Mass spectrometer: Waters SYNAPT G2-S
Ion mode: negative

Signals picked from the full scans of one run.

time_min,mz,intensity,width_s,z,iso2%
13.50,381.235,8.9e2,44,-,-
13.50,353.206,7.6e2,78,1,-
13.50,463.289,5.2e2,52,-,-
13.50,519.343,4.9e2,20,-,-
13.50,611.276,4.8e2,55,-,-
13.50,275.090,3.5e2,210,-,-
13.50,263.132,3.3e2,93,-,-
13.50,569.269,3.0e2,17,-,-
13.50,449.277,3.0e2,20,-,-
13.58,501.290,9.2e3,43,1,5
13.58,465.284,1.8e3,90,1,-
13.58,221.089,1.4e3,49,-,-
13.58,299.257,1.0e3,58,-,-
13.58,505.312,9.5e2,38,1,-
13.58,457.298,6.9e2,113,-,-
13.58,477.304,5.9e2,52,1,-
13.58,613.358,4.6e2,107,-,-
13.58,382.167,4.5e2,324,-,-
13.58,207.075,4.1e2,154,-,-
13.58,487.281,3.7e2,140,-,-
13.58,441.185,3.1e2,46,-,-
13.63,235.105,2.5e3,35,-,-
13.63,515.304,1.2e3,32,1,-
13.63,1063.556,1.0e3,299,-,-
13.63,940.567,8.4e2,449,1,40
13.63,381.182,4.0e2,105,-,-
13.63,335.183,3.8e2,367,-,-
13.63,654.459,3.8e2,41,-,-
13.63,313.198,3.8e2,79,-,-
13.63,349.197,3.6e2,47,-,-
13.63,481.311,3.4e2,46,-,-
13.63,616.314,3.4e2,64,-,-
13.63,571.316,3.3e2,32,-,-
13.63,641.386,3.3e2,26,-,-
13.63,614.356,3.2e2,43,-,-
13.63,249.035,3.2e2,168,-,-
13.63,349.233,3.0e2,23,-,-
13.68,355.150,3.4e3,279,1,10
13.68,837.415,3.0e3,570,1,21
13.68,255.235,1.8e3,49,1,-
